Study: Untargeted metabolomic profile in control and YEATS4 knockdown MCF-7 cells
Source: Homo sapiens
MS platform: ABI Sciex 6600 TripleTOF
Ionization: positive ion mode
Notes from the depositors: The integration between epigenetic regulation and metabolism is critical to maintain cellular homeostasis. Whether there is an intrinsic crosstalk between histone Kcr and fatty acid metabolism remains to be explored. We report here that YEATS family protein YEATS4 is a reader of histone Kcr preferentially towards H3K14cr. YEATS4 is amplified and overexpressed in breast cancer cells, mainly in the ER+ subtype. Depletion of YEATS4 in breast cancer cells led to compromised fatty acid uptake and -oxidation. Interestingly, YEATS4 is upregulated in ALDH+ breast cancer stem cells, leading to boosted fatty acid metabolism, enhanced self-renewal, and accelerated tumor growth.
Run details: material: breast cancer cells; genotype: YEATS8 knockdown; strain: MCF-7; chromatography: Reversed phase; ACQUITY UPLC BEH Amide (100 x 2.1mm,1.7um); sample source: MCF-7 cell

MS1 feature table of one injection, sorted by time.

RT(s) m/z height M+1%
98 251.105 4.3e3 -
98 796.559 2.6e3 -
98 69.046 2.1e3 -
98 713.524 1.7e3 -
99 728.322 3.4e3 56
99 575.526 2.4e3 -
100 789.644 1.6e3 -
100 432.298 5.7e3 29
100 61.041 3.5e3 -
100 730.331 3.3e3 -
101 714.535 8.9e3 -
101 722.589 5.5e3 -
101 770.541 3.5e3 -
101 298.359 3.4e3 -
101 511.323 2.6e3 -
101 538.190 2.2e3 -
102 537.187 3.5e3 -
102 202.187 3.1e3 -
102 729.316 1.5e3 -
103 112.054 1.8e3 -
104 736.603 5.1e3 -
104 547.493 3.3e3 -
104 681.547 3.0e3 -
104 702.384 3.3e3 -
104 282.131 2.3e3 -
104 539.185 1.5e3 57
104 312.377 1.5e3 -
105 327.019 3.2e3 -
105 684.230 2.6e3 -
105 254.222 2.1e3 -
106 247.166 3.6e3 -
106 564.381 3.2e3 -
106 763.621 2.2e3 -
106 147.083 1.5e3 -
106 710.502 2.7e3 -
106 311.272 2.4e3 -
106 822.600 2.3e3 -
106 703.382 2.2e3 -
106 765.564 1.7e3 -
107 476.325 4.7e3 37
107 703.391 2.7e3 -
107 767.566 2.5e3 -
107 824.614 2.3e3 43
107 326.391 2.1e3 -
107 576.527 2.0e3 -
107 799.597 1.7e3 -
107 724.519 2.8e3 45
107 300.104 2.6e3 -
107 219.106 1.6e3 -
108 267.154 5.5e3 -
108 743.513 3.8e3 -
108 537.187 3.6e3 -
108 611.209 3.5e3 -
108 313.286 2.6e3 32
108 253.118 2.5e3 -
108 538.184 2.5e3 -
108 329.017 2.2e3 -
108 206.096 2.1e3 -
108 280.172 2.1e3 -
108 685.229 2.1e3 -
108 391.299 1.9e3 -
108 419.332 1.7e3 -
109 170.076 4.4e3 -
109 715.539 3.8e3 -
109 804.586 3.5e3 -
109 549.507 2.8e3 29
109 311.268 2.7e3 -
109 272.140 1.9e3 -
109 791.594 1.9e3 -
109 699.506 1.8e3 -
109 800.611 1.8e3 -
109 515.432 1.7e3 -
109 122.063 3.9e3 -
109 750.591 3.8e3 -
109 665.520 3.4e3 -
109 796.572 2.1e3 -
111 279.169 8.8e3 -
111 332.344 4.0e3 36
111 674.504 3.5e3 53
111 310.213 3.4e3 -
111 173.076 3.2e3 -
111 368.439 2.5e3 26
111 272.142 1.8e3 -
111 710.512 1.6e3 -
111 662.504 6.4e3 40
111 698.502 3.1e3 -
111 116.073 2.9e3 -
111 285.109 2.4e3 -
112 664.516 7.6e3 -
112 520.352 3.6e3 29
113 167.087 7.0e3 -
113 112.054 2.9e3 -
113 224.081 1.9e3 -
113 252.119 1.7e3 -
113 130.069 1.5e4 14
113 298.357 7.1e3 26
113 802.627 2.3e3 53
113 169.138 2.2e3 -
114 650.501 1.5e4 40
114 312.373 4.3e3 -
